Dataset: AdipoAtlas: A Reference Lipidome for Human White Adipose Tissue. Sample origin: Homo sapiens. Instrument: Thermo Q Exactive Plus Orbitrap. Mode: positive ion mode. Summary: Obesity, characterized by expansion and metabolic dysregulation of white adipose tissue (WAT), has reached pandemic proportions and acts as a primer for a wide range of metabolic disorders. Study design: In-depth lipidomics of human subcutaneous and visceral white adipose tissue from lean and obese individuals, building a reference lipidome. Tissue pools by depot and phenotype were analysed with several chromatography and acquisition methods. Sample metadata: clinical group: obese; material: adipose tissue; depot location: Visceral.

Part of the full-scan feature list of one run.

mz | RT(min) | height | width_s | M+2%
163.098 | 0.03 | 3.2e6 | 2 | -
151.098 | 0.04 | 2.6e6 | 2 | -
259.147 | 0.05 | 6.3e6 | 2 | -
236.071 | 0.05 | 5.6e6 | 3 | -
199.001 | 0.07 | 2.2e7 | 3 | -
157.975 | 0.09 | 2.0e7 | 5 | -
159.970 | 0.17 | 8.2e6 | 10 | -
181.028 | 0.18 | 3.8e6 | 15 | -
198.185 | 0.23 | 4.8e6 | 30 | -
157.975 | 0.31 | 2.2e7 | 16 | -
159.970 | 0.31 | 9.2e6 | 11 | 14
175.985 | 0.31 | 5.8e6 | 18 | -
158.012 | 0.31 | 5.1e6 | 26 | -
158.972 | 0.31 | 3.4e6 | 28 | -
199.001 | 0.39 | 4.2e7 | 31 | 40
199.999 | 0.39 | 4.7e6 | 25 | 24
181.028 | 0.39 | 4.1e6 | 6 | -
159.970 | 0.41 | 7.5e6 | 12 | -
157.975 | 0.42 | 2.0e7 | 15 | -
440.267 | 0.49 | 3.1e6 | 6 | 4
229.010 | 0.50 | 7.3e6 | 5 | 9
429.373 | 0.59 | 2.7e8 | 9 | 4
423.326 | 0.59 | 2.9e6 | 9 | -
446.399 | 0.60 | 3.1e8 | 9 | 4
444.384 | 0.60 | 7.1e6 | 9 | 19
415.357 | 0.60 | 6.8e6 | 10 | -
440.352 | 0.60 | 5.1e6 | 6 | -
234.185 | 0.61 | 2.1e7 | 10 | -
419.352 | 0.61 | 7.7e6 | 5 | -
401.342 | 0.61 | 4.8e6 | 8 | -
428.389 | 0.61 | 4.6e6 | 6 | -
452.322 | 0.62 | 2.3e7 | 9 | -
420.332 | 0.62 | 1.2e7 | 9 | -
462.394 | 0.62 | 9.5e6 | 9 | -
431.352 | 0.62 | 8.6e6 | 8 | -
427.357 | 0.62 | 8.3e6 | 9 | -
299.121 | 0.62 | 5.0e6 | 9 | -
530.457 | 0.62 | 4.1e6 | 9 | -
566.412 | 0.62 | 3.0e6 | 9 | -
423.347 | 0.62 | 3.0e6 | 7 | -
382.368 | 0.63 | 9.1e7 | 8 | 4
482.457 | 0.63 | 1.9e7 | 8 | -
445.368 | 0.63 | 1.2e7 | 10 | -
464.447 | 0.63 | 8.3e6 | 8 | -
606.619 | 0.63 | 4.6e6 | 8 | -
433.331 | 0.63 | 3.5e6 | 8 | -
518.457 | 0.63 | 2.6e6 | 9 | -
428.410 | 0.63 | 3.7e7 | 8 | 5
444.405 | 0.63 | 3.4e7 | 9 | -
610.541 | 0.63 | 3.1e7 | 8 | -
484.473 | 0.63 | 2.7e7 | 8 | 5
663.454 | 0.63 | 1.5e7 | 8 | 10
556.530 | 0.63 | 1.5e7 | 6 | -
538.520 | 0.63 | 1.3e7 | 8 | -
644.510 | 0.63 | 1.2e7 | 7 | -
577.519 | 0.63 | 9.9e6 | 6 | -
648.629 | 0.63 | 7.9e6 | 8 | -
568.530 | 0.63 | 7.9e6 | 8 | -
550.520 | 0.63 | 7.2e6 | 4 | -
646.614 | 0.63 | 6.8e6 | 7 | -
608.525 | 0.63 | 6.2e6 | 8 | -
680.480 | 0.63 | 5.4e6 | 9 | -
582.510 | 0.63 | 5.1e6 | 7 | -
520.509 | 0.63 | 5.0e6 | 8 | -
313.274 | 0.63 | 5.0e6 | 7 | -
536.504 | 0.63 | 4.7e6 | 7 | -
568.428 | 0.63 | 4.7e6 | 8 | -
818.723 | 0.63 | 4.6e6 | 6 | -
339.289 | 0.63 | 4.6e6 | 7 | -
578.587 | 0.63 | 4.5e6 | 6 | -
792.708 | 0.63 | 4.4e6 | 5 | -
634.541 | 0.63 | 4.4e6 | 9 | -
870.755 | 0.63 | 4.2e6 | 6 | -
463.378 | 0.63 | 4.1e6 | 8 | -
599.391 | 0.63 | 3.9e6 | 8 | -
603.535 | 0.63 | 3.8e6 | 6 | -
620.598 | 0.63 | 3.8e6 | 8 | -
570.444 | 0.63 | 3.5e6 | 5 | -
289.274 | 0.63 | 3.3e6 | 9 | -
327.008 | 0.63 | 2.9e6 | 8 | -
674.463 | 0.63 | 2.9e6 | 7 | -
622.614 | 0.63 | 2.7e6 | 7 | -
604.538 | 0.63 | 2.6e6 | 4 | -
415.212 | 0.64 | 6.0e7 | 8 | -
876.802 | 0.64 | 5.7e7 | 6 | 16
432.238 | 0.64 | 5.5e7 | 8 | -
874.786 | 0.64 | 5.1e7 | 6 | -
430.381 | 0.64 | 4.1e7 | 6 | -
848.771 | 0.64 | 3.9e7 | 6 | -
612.557 | 0.64 | 2.5e7 | 7 | 10
902.818 | 0.64 | 2.1e7 | 6 | 27
872.770 | 0.64 | 1.9e7 | 6 | -
900.802 | 0.64 | 1.8e7 | 6 | -
822.755 | 0.64 | 1.7e7 | 6 | 9
846.755 | 0.64 | 1.6e7 | 6 | -
638.572 | 0.64 | 1.5e7 | 7 | -
820.739 | 0.64 | 1.5e7 | 6 | -
636.556 | 0.64 | 1.3e7 | 8 | -
584.525 | 0.64 | 1.2e7 | 8 | -
898.786 | 0.64 | 8.0e6 | 6 | -
641.582 | 0.64 | 7.0e6 | 8 | -
794.724 | 0.64 | 6.8e6 | 6 | -
575.504 | 0.64 | 6.1e6 | 8 | -
165.091 | 0.64 | 5.9e6 | 10 | -
549.488 | 0.64 | 5.6e6 | 7 | -
181.029 | 0.64 | 5.5e6 | 6 | -
211.110 | 0.64 | 4.9e6 | 9 | -
565.405 | 0.64 | 4.3e6 | 8 | -
844.739 | 0.64 | 3.7e6 | 6 | -
632.635 | 0.64 | 3.4e6 | 8 | -
440.410 | 0.64 | 3.3e6 | 9 | -
796.740 | 0.64 | 3.3e6 | 5 | -
391.284 | 0.65 | 6.8e6 | 8 | -
385.347 | 0.65 | 6.7e6 | 8 | -
806.563 | 0.65 | 3.9e6 | 7 | -
227.164 | 0.65 | 3.8e6 | 11 | -
399.251 | 0.65 | 2.9e6 | 9 | -
556.494 | 0.65 | 2.9e6 | 7 | -
205.086 | 0.66 | 2.6e7 | 6 | -
294.207 | 0.66 | 1.5e7 | 8 | -
165.048 | 0.66 | 9.9e6 | 7 | -
287.147 | 0.66 | 6.9e6 | 7 | -
239.085 | 0.66 | 5.9e6 | 7 | -
152.071 | 0.66 | 3.3e6 | 10 | -
227.201 | 0.66 | 2.6e6 | 9 | -
279.159 | 0.67 | 9.0e7 | 8 | -
214.090 | 0.67 | 4.0e7 | 17 | -
229.199 | 0.67 | 5.7e6 | 12 | -
278.204 | 0.67 | 4.8e6 | 8 | -
163.075 | 0.67 | 4.1e6 | 7 | -
270.243 | 0.67 | 3.8e6 | 11 | -
358.201 | 0.67 | 3.4e6 | 6 | -
284.295 | 0.67 | 2.6e6 | 9 | -
309.206 | 0.68 | 5.6e6 | 8 | -
250.119 | 0.68 | 4.6e6 | 8 | -
233.175 | 0.68 | 4.3e6 | 7 | -
225.069 | 0.68 | 4.0e6 | 7 | -
183.102 | 0.68 | 3.9e6 | 8 | -
219.174 | 0.68 | 3.6e6 | 10 | -
350.290 | 0.68 | 3.5e6 | 8 | -
416.366 | 0.68 | 3.4e6 | 8 | -
329.005 | 0.68 | 3.2e6 | 8 | -
211.169 | 0.68 | 3.1e6 | 12 | -
338.342 | 0.69 | 7.5e7 | 9 | 3
286.144 | 0.69 | 3.7e7 | 8 | -
416.215 | 0.69 | 1.6e7 | 8 | -
312.160 | 0.69 | 1.3e7 | 8 | -
301.141 | 0.69 | 6.0e6 | 8 | -
336.311 | 0.69 | 4.6e6 | 9 | -
221.117 | 0.69 | 4.6e6 | 8 | -
150.027 | 0.69 | 3.8e6 | 7 | -
336.326 | 0.69 | 3.1e6 | 9 | -
275.258 | 0.69 | 3.1e6 | 8 | -
457.277 | 0.69 | 3.0e6 | 6 | -
473.265 | 0.69 | 2.9e6 | 7 | -
306.300 | 0.69 | 2.9e6 | 8 | -
267.172 | 0.69 | 2.2e7 | 9 | -
171.138 | 0.69 | 2.1e7 | 9 | -
299.183 | 0.69 | 8.6e6 | 6 | -
247.227 | 0.69 | 4.7e6 | 8 | -
430.244 | 0.69 | 4.5e6 | 10 | -
485.359 | 0.69 | 4.0e6 | 7 | -
437.194 | 0.69 | 3.6e6 | 6 | -
211.133 | 0.69 | 2.9e6 | 6 | -
193.159 | 0.69 | 2.8e6 | 9 | -
249.206 | 0.69 | 2.7e6 | 9 | -
294.228 | 0.70 | 3.3e7 | 8 | -
277.201 | 0.70 | 2.7e7 | 9 | -
860.604 | 0.70 | 6.9e6 | 8 | -
460.269 | 0.70 | 5.0e6 | 8 | -
319.284 | 0.70 | 2.7e6 | 9 | -
205.080 | 0.71 | 1.4e8 | 9 | 4
235.181 | 0.71 | 5.5e7 | 8 | 5
207.159 | 0.71 | 4.1e7 | 9 | -
316.212 | 0.71 | 3.6e7 | 9 | -
438.343 | 0.71 | 7.6e6 | 10 | -
394.353 | 0.71 | 7.2e6 | 9 | -
251.185 | 0.71 | 7.1e6 | 10 | -
380.337 | 0.71 | 6.8e6 | 9 | -
394.316 | 0.71 | 5.7e6 | 9 | -
350.327 | 0.71 | 5.0e6 | 9 | -
240.144 | 0.71 | 3.9e6 | 9 | -
219.095 | 0.71 | 3.8e6 | 9 | -
308.280 | 0.71 | 3.7e6 | 9 | -
229.141 | 0.71 | 3.7e6 | 7 | -
164.040 | 0.71 | 3.6e6 | 9 | -
346.223 | 0.71 | 3.4e6 | 13 | -
366.322 | 0.71 | 3.2e6 | 9 | -
422.348 | 0.71 | 3.0e6 | 8 | -
458.348 | 0.71 | 2.9e6 | 9 | -
291.253 | 0.71 | 2.8e6 | 8 | -
274.180 | 0.71 | 2.7e6 | 8 | -
466.374 | 0.71 | 2.6e6 | 10 | -
224.186 | 0.72 | 1.3e7 | 9 | -
179.064 | 0.72 | 8.1e6 | 8 | -
276.215 | 0.72 | 7.0e6 | 10 | -
179.091 | 0.72 | 4.0e6 | 7 | -
195.149 | 0.72 | 2.7e6 | 9 | -
352.306 | 0.73 | 2.6e6 | 10 | -
223.118 | 0.74 | 8.8e6 | 10 | -
228.196 | 0.75 | 3.9e7 | 12 | -
438.379 | 0.75 | 8.4e6 | 10 | -
424.363 | 0.75 | 8.3e6 | 10 | -
410.348 | 0.75 | 4.8e6 | 7 | -
193.144 | 0.75 | 3.3e6 | 11 | -
396.332 | 0.75 | 2.9e6 | 10 | -
214.180 | 0.76 | 7.2e6 | 11 | -
275.212 | 0.76 | 3.9e7 | 9 | -
172.072 | 0.76 | 2.3e7 | 6 | -
173.107 | 0.76 | 1.2e7 | 5 | -
482.369 | 0.76 | 6.6e6 | 11 | -
370.188 | 0.76 | 4.1e6 | 11 | -
502.374 | 0.76 | 3.8e6 | 7 | -
310.274 | 0.76 | 2.7e6 | 13 | -
312.290 | 0.77 | 4.7e7 | 5 | 2
298.274 | 0.77 | 2.0e7 | 5 | -
312.202 | 0.77 | 1.4e7 | 7 | -
482.405 | 0.77 | 1.1e7 | 4 | -
468.390 | 0.77 | 1.1e7 | 4 | -
526.395 | 0.77 | 7.5e6 | 4 | -
454.374 | 0.77 | 6.2e6 | 4 | -
216.196 | 0.77 | 4.2e6 | 6 | -
440.359 | 0.77 | 3.7e6 | 4 | -
496.421 | 0.77 | 3.1e6 | 4 | -
554.427 | 0.77 | 2.9e6 | 5 | -
317.157 | 0.77 | 2.8e6 | 5 | -
295.175 | 0.77 | 2.7e6 | 7 | -
209.138 | 0.78 | 6.7e6 | 8 | -
246.149 | 0.79 | 5.4e6 | 6 | -
546.400 | 0.79 | 4.8e6 | 5 | -
547.281 | 0.79 | 3.1e6 | 5 | -
169.076 | 0.80 | 1.2e7 | 6 | -
526.432 | 0.80 | 8.3e6 | 6 | -
512.416 | 0.80 | 8.1e6 | 6 | -
645.513 | 0.80 | 5.6e6 | 7 | -
356.228 | 0.80 | 5.1e6 | 6 | -
498.400 | 0.80 | 4.5e6 | 6 | -
159.124 | 0.80 | 2.7e6 | 6 | -
173.079 | 0.81 | 9.6e6 | 9 | -
207.088 | 0.81 | 3.9e6 | 7 | -
151.097 | 0.82 | 3.6e7 | 9 | -
644.510 | 0.82 | 1.5e7 | 7 | -
570.422 | 0.82 | 6.1e6 | 6 | -
590.427 | 0.82 | 4.9e6 | 6 | -
484.385 | 0.82 | 3.7e6 | 6 | -
168.123 | 0.83 | 6.8e6 | 9 | -
380.210 | 0.83 | 3.2e6 | 7 | 32
243.183 | 0.83 | 2.9e6 | 9 | -
556.442 | 0.84 | 5.4e6 | 6 | -
217.105 | 0.85 | 2.8e7 | 8 | -
196.126 | 0.85 | 1.4e7 | 9 | -
570.458 | 0.85 | 6.1e6 | 6 | -
614.448 | 0.85 | 5.1e6 | 8 | -
542.427 | 0.85 | 3.3e6 | 6 | -
195.123 | 0.86 | 1.6e8 | 10 | 1
212.149 | 0.86 | 1.0e7 | 9 | -
240.181 | 0.87 | 4.1e6 | 9 | -
260.165 | 0.89 | 1.3e7 | 8 | -
614.484 | 0.89 | 4.7e6 | 7 | -
600.468 | 0.89 | 4.6e6 | 7 | -
206.139 | 0.89 | 4.1e6 | 9 | -
634.453 | 0.89 | 3.4e6 | 7 | -
328.083 | 0.89 | 2.8e6 | 8 | -
326.086 | 0.92 | 9.9e6 | 8 | -
372.223 | 0.92 | 9.3e6 | 7 | -
658.474 | 0.92 | 5.6e6 | 7 | -
358.187 | 0.93 | 1.4e7 | 8 | -
348.210 | 0.94 | 6.9e6 | 13 | 7
644.494 | 0.94 | 3.1e6 | 7 | -
658.510 | 0.94 | 2.9e6 | 7 | -
239.149 | 0.95 | 7.1e7 | 10 | -
261.131 | 0.95 | 1.1e7 | 10 | -
329.255 | 0.95 | 3.7e6 | 15 | -
279.232 | 0.95 | 3.1e6 | 12 | -
702.499 | 0.96 | 4.1e6 | 8 | -
256.175 | 0.97 | 3.0e7 | 10 | -
240.152 | 0.97 | 7.7e6 | 10 | -
267.124 | 0.99 | 7.5e6 | 13 | -
233.140 | 1.00 | 1.3e7 | 13 | -
416.249 | 1.01 | 4.6e6 | 8 | -
192.159 | 1.04 | 1.7e7 | 14 | -
570.547 | 1.05 | 7.9e6 | 7 | 8
759.587 | 1.05 | 4.4e6 | 7 | -
746.525 | 1.05 | 3.3e6 | 8 | -
446.303 | 1.08 | 3.2e6 | 12 | -
283.175 | 1.09 | 2.4e7 | 10 | -
460.275 | 1.09 | 2.7e6 | 8 | -
300.202 | 1.10 | 6.0e7 | 10 | 1
305.157 | 1.10 | 6.6e6 | 10 | -
223.096 | 1.10 | 3.3e6 | 7 | -
184.108 | 1.10 | 2.7e6 | 12 | -
214.090 | 1.13 | 4.0e7 | 17 | -
806.562 | 1.15 | 1.3e7 | 10 | 11
358.201 | 1.15 | 5.7e6 | 5 | -
428.249 | 1.15 | 4.6e6 | 21 | -
468.317 | 1.15 | 4.0e6 | 13 | -
246.206 | 1.15 | 3.5e6 | 10 | -
862.625 | 1.15 | 3.4e6 | 14 | -
384.223 | 1.15 | 3.2e6 | 19 | -
202.180 | 1.16 | 7.0e7 | 8 | 1
203.184 | 1.18 | 8.1e6 | 8 | -
311.185 | 1.21 | 4.6e6 | 4 | -
426.306 | 1.22 | 2.6e6 | 12 | -
167.107 | 1.23 | 4.3e6 | 14 | -
227.175 | 1.23 | 3.5e6 | 18 | -
191.093 | 1.23 | 2.7e6 | 14 | -
269.088 | 1.26 | 5.3e6 | 9 | -
344.228 | 1.28 | 4.8e7 | 11 | 2
255.211 | 1.28 | 4.4e6 | 9 | 56
490.330 | 1.28 | 3.2e6 | 15 | -
256.208 | 1.29 | 2.0e7 | 10 | -
268.104 | 1.29 | 6.9e6 | 12 | -
472.275 | 1.29 | 5.6e6 | 21 | 4
327.201 | 1.29 | 5.4e6 | 11 | -
942.694 | 1.29 | 3.1e6 | 10 | 25
349.183 | 1.29 | 3.1e6 | 11 | -
380.229 | 1.29 | 2.7e6 | 4 | -
244.191 | 1.31 | 2.4e7 | 5 | 1
226.180 | 1.31 | 1.9e7 | 5 | -
251.200 | 1.33 | 2.7e6 | 5 | -
448.319 | 1.37 | 2.6e6 | 12 | -
388.254 | 1.46 | 3.7e7 | 12 | 2
200.145 | 1.46 | 4.3e6 | 11 | -
246.206 | 1.46 | 2.7e6 | 21 | -
516.301 | 1.50 | 6.4e6 | 21 | -
432.280 | 1.67 | 2.9e7 | 12 | 3
200.997 | 1.68 | 1.2e7 | 78 | -
152.057 | 1.68 | 3.0e6 | 13 | -
296.170 | 1.72 | 1.3e7 | 6 | 1
175.985 | 1.72 | 3.7e6 | 80 | -
560.328 | 1.82 | 8.2e6 | 19 | -
431.313 | 1.85 | 2.9e6 | 6 | 5
409.331 | 1.86 | 6.8e7 | 6 | 3
360.150 | 1.86 | 8.6e6 | 12 | 3
477.310 | 1.86 | 5.0e6 | 12 | -
476.306 | 1.90 | 2.3e7 | 12 | -
235.119 | 1.93 | 3.0e6 | 17 | -
158.012 | 2.01 | 4.3e6 | 31 | -
175.985 | 2.01 | 3.2e6 | 3 | -
282.279 | 2.04 | 4.6e7 | 10 | 2
300.289 | 2.04 | 2.2e8 | 10 | 2
286.274 | 2.07 | 9.5e7 | 10 | 2
268.263 | 2.07 | 2.3e7 | 10 | -
200.997 | 2.07 | 1.1e7 | 27 | -
298.274 | 2.07 | 3.4e6 | 11 | 29
159.970 | 2.08 | 5.2e6 | 3 | -
604.353 | 2.10 | 8.3e6 | 18 | 6
248.222 | 2.10 | 6.7e6 | 14 | -
269.267 | 2.10 | 4.1e6 | 10 | -
202.180 | 2.11 | 5.5e7 | 7 | 1
274.274 | 2.12 | 5.5e6 | 8 | -
175.985 | 2.13 | 3.2e6 | 6 | -
520.333 | 2.17 | 1.9e7 | 12 | 5
163.098 | 2.20 | 2.8e6 | 3 | -
288.289 | 2.31 | 9.8e6 | 52 | -
218.211 | 2.42 | 2.8e6 | 6 | -
333.207 | 2.42 | 3.0e6 | 11 | -
564.359 | 2.46 | 2.6e7 | 5 | 5
648.380 | 2.46 | 9.0e6 | 10 | 7
278.186 | 2.49 | 2.6e6 | 5 | -
154.097 | 2.54 | 3.4e6 | 13 | -
246.206 | 2.63 | 8.6e6 | 4 | -
408.295 | 2.63 | 2.6e6 | 5 | -
188.092 | 2.67 | 4.9e6 | 4 | -
355.220 | 2.69 | 1.3e7 | 6 | -
608.385 | 2.70 | 1.5e7 | 6 | 6
346.707 | 2.70 | 4.5e6 | 7 | -
692.406 | 2.71 | 7.4e6 | 7 | 8
264.232 | 2.71 | 4.4e6 | 4 | -
272.185 | 2.74 | 3.5e7 | 4 | 1
288.289 | 2.75 | 1.4e8 | 7 | 1
248.222 | 2.75 | 6.2e7 | 4 | 1
304.263 | 2.79 | 3.3e6 | 4 | -
219.174 | 2.80 | 3.4e6 | 16 | -
384.362 | 2.84 | 3.5e6 | 7 | 5
157.975 | 2.85 | 1.1e7 | 15 | -
233.140 | 2.89 | 6.9e6 | 30 | -
157.975 | 2.92 | 1.3e7 | 4 | -
212.118 | 2.93 | 6.7e7 | 2 | -
159.970 | 2.93 | 5.3e6 | 11 | -
158.012 | 2.93 | 3.9e6 | 10 | -
157.975 | 2.94 | 1.4e7 | 3 | -
212.118 | 2.96 | 1.7e8 | 4 | 1
158.012 | 2.98 | 4.4e6 | 2 | -
157.975 | 3.07 | 1.6e7 | 11 | -
181.028 | 3.18 | 4.1e6 | 29 | -
157.975 | 3.19 | 1.8e7 | 11 | -
335.222 | 3.21 | 3.3e6 | 16 | -
158.027 | 3.22 | 2.6e6 | 19 | -
377.233 | 3.24 | 6.1e6 | 18 | -
550.628 | 3.27 | 5.8e6 | 6 | 9
181.028 | 3.27 | 4.6e6 | 5 | -
221.170 | 3.27 | 2.7e6 | 6 | -
302.196 | 3.32 | 2.9e6 | 6 | -
157.975 | 3.38 | 1.7e7 | 3 | -
157.975 | 3.42 | 1.9e7 | 6 | -
158.027 | 3.42 | 2.8e6 | 19 | -
181.028 | 3.52 | 6.2e6 | 18 | -
157.975 | 3.59 | 2.1e7 | 14 | -
158.012 | 3.59 | 8.0e6 | 53 | -
